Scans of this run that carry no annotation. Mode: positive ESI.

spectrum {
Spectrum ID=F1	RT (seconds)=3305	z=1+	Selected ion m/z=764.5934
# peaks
183.9804,100 | 184.9860,52 | 186.0059,50 | 187.0031,11 | 705.5611,14
}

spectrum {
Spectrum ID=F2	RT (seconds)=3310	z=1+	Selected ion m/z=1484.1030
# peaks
578.4979,15 | 690.9297,12 | 692.6904,12 | 718.9045,80 | 726.6604,100
742.6861,80 | 744.7142,24 | 748.7483,25 | 756.8251,23 | 764.7004,9
768.5701,50 | 782.5605,56 | 794.5811,14 | 859.6002,7 | 908.6002,12
925.5675,11 | 951.8448,10 | 1426.9379,18
}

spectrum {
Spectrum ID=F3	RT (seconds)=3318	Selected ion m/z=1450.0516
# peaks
361.2118,10 | 362.3013,10 | 364.2314,29 | 365.2702,17 | 366.2939,4
583.6158,9 | 584.6086,7 | 585.7122,4 | 690.6993,10 | 706.6802,4
707.7040,6 | 724.5354,64 | 725.5671,100 | 726.5732,49 | 760.7443,11
946.8995,6 | 947.8586,17 | 948.8441,21
}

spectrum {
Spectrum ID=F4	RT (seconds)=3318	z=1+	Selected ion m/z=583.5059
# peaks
201.1365,5 | 203.1510,8 | 261.2900,4 | 267.2289,7 | 269.2472,19
277.2642,7 | 279.3050,100 | 285.2456,14 | 287.2929,5 | 491.5419,14
509.5944,9 | 547.5956,5 | 565.5913,26
}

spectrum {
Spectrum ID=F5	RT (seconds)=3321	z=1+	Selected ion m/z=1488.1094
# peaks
545.7490,11 | 599.6149,8 | 669.7395,25 | 721.8575,20 | 723.6201,13
728.7577,40 | 742.8594,7 | 744.7319,58 | 745.6827,13 | 758.5240,23
760.6787,22 | 769.6804,11 | 770.7915,19 | 782.7273,100 | 884.8103,10
1204.9885,23 | 1429.3492,22 | 1470.1353,29
}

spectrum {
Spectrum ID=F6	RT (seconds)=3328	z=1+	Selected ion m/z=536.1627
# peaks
147.0661,17 | 149.0452,54 | 167.0560,6 | 221.0851,15 | 223.0644,12
225.0435,4 | 239.0957,4 | 281.0519,100 | 282.0523,14 | 299.0624,65
300.0628,9 | 326.9668,16 | 341.0187,16 | 344.9774,20 | 359.0297,11
415.0381,41 | 416.0386,9
}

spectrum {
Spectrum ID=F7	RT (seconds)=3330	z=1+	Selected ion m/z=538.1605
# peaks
147.0656,30 | 149.0449,89 | 151.0416,24 | 221.0843,17 | 223.0663,13
281.0512,92 | 282.0517,47 | 283.0485,100 | 299.0615,60 | 300.0621,31
301.0591,73 | 328.9633,25 | 343.0154,19 | 344.9763,11 | 346.9746,26
361.0260,14 | 416.0374,12 | 417.0345,60
}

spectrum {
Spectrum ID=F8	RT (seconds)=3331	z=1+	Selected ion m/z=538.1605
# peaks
281.0646,13 | 282.0719,8 | 283.0582,16 | 504.1487,7 | 505.1606,53
520.3276,20 | 521.1846,100
}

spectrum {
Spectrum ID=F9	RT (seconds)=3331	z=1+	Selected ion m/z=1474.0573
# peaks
364.2910,24 | 387.3115,46 | 390.2963,58 | 490.4314,38 | 502.3819,23
655.6605,22 | 706.7311,60 | 724.8094,85 | 725.7347,78 | 744.8927,19
745.7377,31 | 750.4988,100 | 751.7943,55 | 782.6349,36 | 783.6448,39
866.8369,20 | 973.8960,65 | 1130.5938,22
}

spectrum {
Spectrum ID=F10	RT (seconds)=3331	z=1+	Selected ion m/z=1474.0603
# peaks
361.3725,8 | 364.2940,38 | 387.4020,9 | 583.6282,4 | 609.6991,11
714.7415,7 | 723.7094,8 | 724.6875,32 | 730.6783,11 | 732.7483,8
744.6671,15 | 750.6436,100 | 768.7943,7 | 782.6906,6 | 895.9141,6
972.9314,7 | 1332.8453,5
}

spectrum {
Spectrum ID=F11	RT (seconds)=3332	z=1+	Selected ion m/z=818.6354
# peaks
184.0154,92 | 552.5010,5 | 633.7341,22 | 677.7415,39 | 758.6876,7
759.6562,42 | 760.7016,100
}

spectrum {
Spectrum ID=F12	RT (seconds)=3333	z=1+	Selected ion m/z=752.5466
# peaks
267.3279,5 | 361.3018,6 | 362.2963,11 | 363.3613,7 | 364.3362,75
365.3105,100 | 366.3006,52 | 387.3328,27 | 388.3467,54 | 389.3415,41
390.3152,27 | 391.3373,41 | 392.3428,24 | 693.5615,8 | 734.6378,48
}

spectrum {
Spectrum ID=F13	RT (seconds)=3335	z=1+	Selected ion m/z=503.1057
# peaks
147.0658,34 | 149.0450,100 | 167.0556,12 | 221.0846,26 | 239.0952,7
281.0515,87 | 299.0619,61 | 326.9661,34 | 341.0181,19 | 344.9767,41
359.0289,13 | 415.0373,24
}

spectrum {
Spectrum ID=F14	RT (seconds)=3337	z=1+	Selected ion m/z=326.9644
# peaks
98.9526,8 | 123.0724,10 | 149.0955,8 | 175.0811,24 | 199.9202,18
205.0432,10 | 222.1130,11 | 250.9516,100 | 253.1715,19 | 265.9344,9
267.0432,42 | 281.0392,30 | 283.1714,11 | 297.0161,17 | 299.3662,9
308.2287,63 | 309.3253,34 | 310.7059,27
}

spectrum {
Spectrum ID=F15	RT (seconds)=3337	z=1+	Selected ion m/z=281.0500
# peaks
109.0893,13 | 110.0218,7 | 112.0792,8 | 125.1074,10 | 139.0460,13
157.0718,8 | 170.1321,15 | 174.9788,9 | 179.0554,7 | 207.1947,12
221.0541,13 | 235.2215,7 | 245.1820,7 | 263.2151,100 | 264.1158,9
265.0184,22 | 266.1497,17 | 267.0458,17
}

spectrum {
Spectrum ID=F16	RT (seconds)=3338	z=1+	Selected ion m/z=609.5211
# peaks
199.1440,4 | 203.1607,4 | 213.1861,5 | 269.2342,8 | 277.2818,5
279.2744,100 | 285.2769,7 | 287.3560,5 | 305.3251,20 | 311.2766,7
517.6866,5 | 535.5953,5 | 591.6155,30
}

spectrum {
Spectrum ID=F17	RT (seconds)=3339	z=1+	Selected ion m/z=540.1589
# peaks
147.0658,16 | 149.0449,47 | 151.0416,39 | 223.0801,12 | 281.0511,27
282.0518,25 | 283.0486,100 | 284.0487,33 | 285.0459,37 | 299.0617,20
300.0620,19 | 301.0591,66 | 302.0595,24 | 303.0562,30 | 343.0157,13
417.0341,28 | 418.0352,20 | 419.0329,71
}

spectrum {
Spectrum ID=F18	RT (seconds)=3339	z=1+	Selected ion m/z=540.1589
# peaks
283.0357,12 | 284.0134,6 | 285.0367,6 | 506.4548,5 | 507.1203,44
523.1028,100
}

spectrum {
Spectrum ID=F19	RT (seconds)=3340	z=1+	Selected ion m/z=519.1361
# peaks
147.0658,19 | 149.0450,59 | 167.0555,6 | 221.0846,13 | 223.0633,9
225.0437,5 | 239.0951,5 | 281.0513,100 | 299.0617,69 | 326.9661,18
341.0187,9 | 344.9768,26 | 359.0282,10 | 415.0376,22
}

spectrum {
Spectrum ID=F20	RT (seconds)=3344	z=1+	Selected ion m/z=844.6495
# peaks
184.0626,6 | 659.7715,11 | 661.7396,5 | 784.8395,9 | 785.6675,54
786.6954,100
}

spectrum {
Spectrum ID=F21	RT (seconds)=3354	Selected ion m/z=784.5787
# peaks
146.9819,67 | 147.9855,5 | 184.0734,100 | 578.5226,17 | 579.5260,15
599.5009,5 | 600.5041,23 | 601.5077,18 | 724.4974,4 | 725.5009,5
}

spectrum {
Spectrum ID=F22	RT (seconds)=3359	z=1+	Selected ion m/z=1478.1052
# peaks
690.6857,4 | 692.7464,42 | 706.6663,8 | 717.6888,8 | 718.6706,100
732.8001,19 | 734.7955,16 | 744.8321,15 | 745.7440,4 | 746.7993,6
760.6866,94 | 761.6336,5 | 774.8441,17 | 786.6727,21 | 787.7224,6
800.9664,6 | 943.7853,10 | 1419.2920,8
}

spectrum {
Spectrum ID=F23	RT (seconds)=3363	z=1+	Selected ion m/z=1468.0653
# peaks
577.7032,28 | 706.6663,5 | 707.7088,38 | 708.6927,12 | 718.6466,36
719.8240,7 | 720.6736,16 | 732.7998,13 | 733.6877,20 | 734.7328,100
735.6550,15 | 748.7917,25 | 749.7528,9 | 750.7831,44 | 761.7599,9
917.6315,11 | 940.8406,7 | 1409.2517,6
}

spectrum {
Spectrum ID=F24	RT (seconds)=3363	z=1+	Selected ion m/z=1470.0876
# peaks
388.2953,5 | 391.2128,11 | 577.6809,55 | 578.6541,11 | 611.5841,63
717.9451,8 | 718.6863,22 | 719.7286,17 | 735.9459,10 | 736.6609,14
750.5798,22 | 751.7419,29 | 752.6705,100 | 762.7407,6 | 809.8170,5
892.7000,9 | 893.8187,10 | 968.9453,7
}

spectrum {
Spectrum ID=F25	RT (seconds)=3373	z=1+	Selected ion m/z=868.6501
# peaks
683.7081,35 | 783.7704,6 | 808.6379,9 | 809.6333,16 | 810.7312,100
850.7031,6
}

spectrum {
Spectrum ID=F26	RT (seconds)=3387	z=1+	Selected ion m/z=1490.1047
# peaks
603.5674,65 | 604.5990,100 | 605.5491,44 | 704.6528,4 | 732.7399,4
744.5577,48 | 745.5850,70 | 746.6697,40 | 760.6908,5 | 786.6487,6
}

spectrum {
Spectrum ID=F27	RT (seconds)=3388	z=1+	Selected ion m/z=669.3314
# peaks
277.2666,12 | 295.2505,100 | 340.0078,38 | 652.2247,74
}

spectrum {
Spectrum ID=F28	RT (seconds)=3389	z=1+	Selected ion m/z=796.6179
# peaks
184.0492,100 | 185.0047,8 | 613.6583,13 | 655.6926,8 | 737.5876,66
}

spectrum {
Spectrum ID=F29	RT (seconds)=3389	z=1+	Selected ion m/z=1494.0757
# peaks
392.3308,6 | 603.6030,44 | 732.7156,16 | 733.7168,22 | 734.6406,82
744.5001,30 | 748.6780,18 | 749.9319,6 | 750.7418,34 | 760.6687,100
761.6530,11 | 762.6698,6 | 768.8456,5 | 774.7904,20 | 775.8129,6
788.7545,6 | 943.8265,6 | 1494.0752,5
}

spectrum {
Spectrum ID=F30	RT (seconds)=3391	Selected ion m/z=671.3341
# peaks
277.2970,9 | 295.2935,84 | 296.2975,29 | 297.3154,43 | 340.1161,19
341.0056,8 | 342.0134,31 | 651.7699,5 | 652.8344,11 | 653.7446,26
654.3489,100
}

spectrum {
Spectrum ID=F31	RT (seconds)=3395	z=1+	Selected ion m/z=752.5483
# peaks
359.3137,17 | 360.3329,29 | 361.3157,17 | 363.3755,7 | 364.3361,51
365.3455,66 | 366.3239,32 | 387.3684,14 | 388.3337,29 | 389.3669,20
390.3533,22 | 391.4246,6 | 392.3729,70 | 393.3718,100 | 394.3494,53
611.6407,80 | 733.6769,10 | 734.6648,51
}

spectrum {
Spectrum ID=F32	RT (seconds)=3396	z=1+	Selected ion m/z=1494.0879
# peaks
603.5092,8 | 604.7162,15 | 627.6401,15 | 628.6412,16 | 629.6979,6
734.6851,14 | 735.5499,29 | 736.6485,10 | 745.7581,13 | 748.6699,100
760.6771,12 | 761.6669,26 | 762.7225,34 | 768.7321,9 | 769.7147,21
931.4801,7 | 944.8389,7 | 1437.3184,7
}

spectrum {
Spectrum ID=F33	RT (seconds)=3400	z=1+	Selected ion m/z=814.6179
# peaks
184.0332,100 | 185.0255,19
}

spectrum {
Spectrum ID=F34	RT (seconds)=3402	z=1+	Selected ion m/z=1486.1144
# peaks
577.6425,27 | 627.6373,42 | 718.7377,65 | 732.8798,6 | 768.6794,100
782.7358,12
}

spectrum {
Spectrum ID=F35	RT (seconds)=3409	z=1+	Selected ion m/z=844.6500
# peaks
184.0321,14 | 309.9295,33 | 462.4376,41 | 463.4727,10 | 464.4805,6
535.5925,11 | 604.5013,14 | 633.8166,5 | 645.7382,12 | 659.6854,93
661.6888,4 | 703.6790,38 | 746.7860,5 | 784.6618,13 | 785.6606,66
786.7140,100 | 826.8096,30 | 827.7898,5
}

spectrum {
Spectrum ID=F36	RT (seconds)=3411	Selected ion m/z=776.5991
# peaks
184.0007,85 | 184.9948,21 | 185.9916,6 | 364.2707,4 | 387.3114,35
390.2722,100 | 416.4156,5 | 418.3215,13 | 591.6038,4 | 758.5879,16
}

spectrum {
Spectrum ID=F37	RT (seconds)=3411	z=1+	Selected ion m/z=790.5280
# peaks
184.0140,7 | 605.6481,91 | 649.6151,100 | 667.6234,6 | 747.5554,96
}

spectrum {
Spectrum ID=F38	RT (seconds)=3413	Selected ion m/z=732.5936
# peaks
183.9693,100 | 577.5535,21 | 591.5916,90
}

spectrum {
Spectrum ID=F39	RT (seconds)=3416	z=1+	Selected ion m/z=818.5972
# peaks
184.0372,100 | 550.4516,16 | 633.7130,17 | 676.7162,13 | 677.6841,20
758.7041,13 | 759.6633,62 | 774.6967,17 | 775.6448,16
}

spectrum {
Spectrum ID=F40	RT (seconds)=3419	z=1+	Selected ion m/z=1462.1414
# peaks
718.6033,89 | 732.6234,14 | 744.6169,100 | 758.6309,13 | 901.6709,7
927.6781,8 | 1403.1639,5
}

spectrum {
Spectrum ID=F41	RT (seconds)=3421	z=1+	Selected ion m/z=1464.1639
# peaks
718.6931,7 | 719.7312,13 | 720.6777,100 | 734.6946,11 | 744.6452,71
745.6232,12 | 746.7386,7 | 758.6586,13 | 903.7357,5 | 927.7129,8
1405.1248,6
}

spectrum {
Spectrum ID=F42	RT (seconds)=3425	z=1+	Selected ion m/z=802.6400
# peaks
183.9889,100 | 184.9687,20 | 186.0248,6 | 390.2619,23 | 413.2988,8
416.2830,13 | 442.4083,5 | 603.5732,14 | 617.6951,4 | 744.6196,5
784.6454,7
}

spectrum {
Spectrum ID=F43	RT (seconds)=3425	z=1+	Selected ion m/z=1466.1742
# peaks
720.6418,78 | 721.6456,100 | 722.6403,57 | 734.6643,9 | 735.6588,12
736.7109,6 | 744.6567,38 | 745.6482,65 | 746.6252,54 | 758.6821,7
759.6593,14 | 760.7098,10 | 903.7050,4 | 904.7399,5 | 927.6619,5
928.7158,9 | 929.7053,9 | 1407.2501,9
}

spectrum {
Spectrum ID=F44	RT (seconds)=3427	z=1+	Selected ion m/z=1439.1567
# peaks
718.7189,8 | 719.8871,13 | 720.6914,100 | 721.6293,15 | 734.6799,15
903.7208,8
}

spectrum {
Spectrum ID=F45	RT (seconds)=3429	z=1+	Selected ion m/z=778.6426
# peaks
184.0734,100 | 185.0771,38 | 186.0778,41 | 187.0813,9 | 637.5134,5
}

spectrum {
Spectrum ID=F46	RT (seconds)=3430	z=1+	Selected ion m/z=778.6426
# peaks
183.9489,14 | 184.9792,5 | 186.0147,7 | 387.3057,7 | 388.2903,6
390.2896,13 | 391.2880,14 | 392.2788,16 | 393.2755,8 | 497.3209,11
523.3477,10 | 593.7110,5 | 637.5685,100 | 719.5574,4 | 735.4653,4
760.6356,11
}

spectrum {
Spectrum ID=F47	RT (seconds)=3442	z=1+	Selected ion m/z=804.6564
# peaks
605.6047,100 | 619.6290,7 | 745.5692,6 | 746.6735,17 | 747.5753,12
}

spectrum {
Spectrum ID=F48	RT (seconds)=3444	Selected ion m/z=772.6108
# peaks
183.9831,100 | 184.9741,18 | 505.3957,7 | 711.6164,5 | 712.5886,25
713.6050,6
}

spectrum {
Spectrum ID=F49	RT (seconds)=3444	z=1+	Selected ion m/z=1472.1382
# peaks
478.5153,35 | 629.6887,22 | 682.8663,17 | 707.5491,20 | 708.6936,48
721.7441,39 | 723.7458,27 | 726.3550,34 | 741.5821,28 | 796.7631,69
797.8962,100 | 844.6909,40 | 910.6263,25 | 943.9181,44 | 993.9141,54
1020.2299,46 | 1189.0654,35 | 1437.1466,35
}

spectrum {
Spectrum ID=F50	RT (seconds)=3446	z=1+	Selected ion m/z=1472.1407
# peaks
576.5029,11 | 720.8306,13 | 722.6475,18 | 723.8193,13 | 725.0320,16
725.7539,24 | 737.9413,12 | 740.4617,8 | 749.7200,13 | 750.7821,12
751.7773,8 | 764.3940,16 | 770.7245,18 | 796.6543,100 | 870.6632,9
1174.6433,9 | 1413.3334,17 | 1454.3252,10
}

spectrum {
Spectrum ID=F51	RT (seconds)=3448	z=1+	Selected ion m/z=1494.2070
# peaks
746.7361,63 | 747.7064,100 | 748.6749,53 | 760.6937,9 | 761.7313,18
762.6901,9 | 929.7555,4 | 930.7572,9 | 931.7590,6 | 1435.1689,7
}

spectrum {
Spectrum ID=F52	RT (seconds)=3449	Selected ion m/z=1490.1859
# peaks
720.6375,5 | 744.6639,63 | 745.8561,5 | 746.6719,100 | 758.6754,11
760.6893,10 | 770.6946,4 | 927.7325,8 | 929.6937,5 | 1431.2316,5
}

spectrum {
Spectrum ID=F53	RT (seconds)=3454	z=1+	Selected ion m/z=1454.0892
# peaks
364.2625,31 | 389.3377,16 | 561.5590,6 | 611.6115,10 | 702.5951,32
752.5878,100 | 924.8356,13 | 974.8235,12
}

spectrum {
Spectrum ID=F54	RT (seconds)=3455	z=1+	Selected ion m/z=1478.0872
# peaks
392.3464,5 | 702.6781,6 | 732.6100,58 | 734.7864,5 | 744.8358,4
746.7386,100 | 760.7477,18 | 776.6582,19 | 915.6553,5 | 929.8667,5
1419.0859,6
}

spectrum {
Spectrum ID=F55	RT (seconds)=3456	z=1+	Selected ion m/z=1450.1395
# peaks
746.6750,57 | 747.6567,100 | 748.6201,71
}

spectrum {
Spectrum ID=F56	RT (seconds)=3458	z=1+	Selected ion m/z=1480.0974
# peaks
385.3258,7 | 392.3736,7 | 703.7916,4 | 720.7703,31 | 732.6313,5
733.7109,14 | 734.6669,67 | 746.6713,100 | 747.7729,39 | 748.7605,26
760.7161,37 | 761.7525,9 | 774.8004,4 | 776.9089,15 | 777.6847,14
778.6840,20 | 917.8214,13 | 1421.1626,15
}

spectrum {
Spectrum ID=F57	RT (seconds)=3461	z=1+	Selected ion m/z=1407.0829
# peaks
339.2667,13 | 340.2906,10 | 341.2896,7 | 364.2604,36 | 365.2798,33
366.2532,15 | 561.6082,7 | 562.6017,12 | 563.5989,17 | 564.6545,6
686.6984,5 | 702.5811,47 | 703.6318,95 | 704.6093,100 | 705.7019,38
925.8693,15 | 926.8912,24 | 927.8416,23
}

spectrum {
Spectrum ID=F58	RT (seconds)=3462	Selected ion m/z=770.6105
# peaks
184.0125,25 | 629.6295,100 | 710.6107,26 | 711.5810,9
}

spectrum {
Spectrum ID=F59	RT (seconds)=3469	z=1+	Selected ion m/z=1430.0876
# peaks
121.1013,4 | 339.2894,100 | 364.2610,10 | 390.2766,10
}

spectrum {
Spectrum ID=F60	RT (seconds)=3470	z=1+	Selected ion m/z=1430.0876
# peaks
339.2815,19 | 364.2877,19 | 390.2978,37 | 462.3430,4 | 561.5747,10
587.7271,12 | 702.5678,64 | 710.7412,5 | 728.5807,100 | 950.8345,42
}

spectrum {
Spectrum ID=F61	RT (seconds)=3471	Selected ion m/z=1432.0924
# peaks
339.2822,21 | 340.2732,15 | 364.2790,22 | 365.2779,11 | 390.2957,55
391.2879,25 | 563.6278,17 | 587.5522,10 | 588.7008,15 | 702.6036,36
703.6403,59 | 704.6441,43 | 728.6377,71 | 729.6614,100 | 730.6289,63
950.9446,11 | 951.9297,33 | 952.8986,51
}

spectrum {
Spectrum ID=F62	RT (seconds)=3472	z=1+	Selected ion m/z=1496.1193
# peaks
653.7780,21 | 654.7706,24 | 696.3536,15 | 734.7280,58 | 735.7773,36
747.8599,48 | 748.7440,64 | 749.6976,100 | 750.6398,33 | 751.7709,15
762.7603,44 | 763.7991,51 | 764.7681,16 | 768.7869,15 | 794.7911,49
795.8038,18 | 1351.9609,26 | 1438.3052,22
}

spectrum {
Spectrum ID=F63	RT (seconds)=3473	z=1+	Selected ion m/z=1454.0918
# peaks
339.2858,10 | 390.2534,38 | 587.5922,15 | 613.6530,17 | 710.5925,5
728.5950,100 | 752.6575,6 | 753.6688,9 | 754.6456,26 | 976.7867,28
}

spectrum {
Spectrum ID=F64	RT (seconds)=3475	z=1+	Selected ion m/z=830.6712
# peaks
184.0044,29 | 630.6924,5 | 631.6727,86 | 645.6271,76 | 647.5844,16
668.7369,6 | 689.6597,17 | 707.5494,8 | 771.5123,100 | 772.1208,5
772.7931,19 | 787.5412,12 | 794.9244,7 | 812.7090,23 | 813.7194,6
}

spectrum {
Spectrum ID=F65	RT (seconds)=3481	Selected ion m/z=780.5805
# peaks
97.1008,5 | 146.9818,46 | 164.0086,16 | 184.0735,32 | 236.2374,7
293.2853,5 | 390.3077,5 | 575.5450,13 | 597.4657,7 | 597.5417,7
600.5730,5 | 617.5488,7 | 639.5750,23 | 721.5151,100 | 737.5118,7
780.5869,41
}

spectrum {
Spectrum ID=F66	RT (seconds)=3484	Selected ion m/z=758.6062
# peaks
184.0252,100 | 504.4650,8 | 617.6470,62 | 698.6078,11 | 699.6093,5
}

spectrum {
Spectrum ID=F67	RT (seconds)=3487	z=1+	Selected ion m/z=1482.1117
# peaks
719.7550,10 | 720.6385,100 | 734.7369,20 | 735.7028,8 | 746.6387,5
747.7169,6 | 748.6589,5 | 752.6959,4 | 753.6687,4 | 762.6121,98
763.7872,9 | 776.7477,15 | 903.7045,6 | 945.7506,15 | 1423.1283,6
}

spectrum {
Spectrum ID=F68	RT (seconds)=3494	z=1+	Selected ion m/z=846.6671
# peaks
183.9642,27 | 660.8033,6 | 661.6394,24 | 705.6440,17 | 786.7432,14
787.6484,78 | 788.6617,100
}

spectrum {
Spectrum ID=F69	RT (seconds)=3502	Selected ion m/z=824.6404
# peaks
184.0017,100 | 184.9980,25 | 185.9733,11 | 454.5173,6 | 765.6151,5
824.6440,17
}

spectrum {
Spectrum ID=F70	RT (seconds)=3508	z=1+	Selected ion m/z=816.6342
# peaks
184.0083,100 | 185.0020,29 | 185.9971,10 | 757.6607,14 | 773.6196,11
}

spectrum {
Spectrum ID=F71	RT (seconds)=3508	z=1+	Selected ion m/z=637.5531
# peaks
289.3242,5 | 305.3276,7 | 307.3450,100 | 311.3010,6 | 619.7186,28
}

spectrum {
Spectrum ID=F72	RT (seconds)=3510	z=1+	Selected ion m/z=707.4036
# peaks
184.0091,43 | 185.0671,4 | 322.0034,35 | 333.3465,28 | 351.3597,100
439.2590,15 | 565.6485,4 | 566.6705,8 | 583.6509,6 | 587.6330,22
609.5928,41 | 688.6458,6 | 689.8401,21 | 690.4939,29
}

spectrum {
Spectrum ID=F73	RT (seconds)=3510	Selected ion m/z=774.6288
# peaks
164.0085,4 | 184.0734,100 | 185.0770,15 | 186.0777,5 | 633.5219,5
731.4998,11
}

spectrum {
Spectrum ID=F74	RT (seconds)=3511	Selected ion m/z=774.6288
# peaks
183.9642,93 | 184.9513,16 | 414.2846,8 | 481.2274,4 | 633.5724,16
651.5967,8 | 731.5048,100
}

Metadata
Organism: Homo sapiens
MS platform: LTQ Orbitrap Velos
This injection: method: lipidomics, positive mode; material: Calu-3 2B4 cells; treatment: icMERS-CoV infection; time: 0 hours
Project: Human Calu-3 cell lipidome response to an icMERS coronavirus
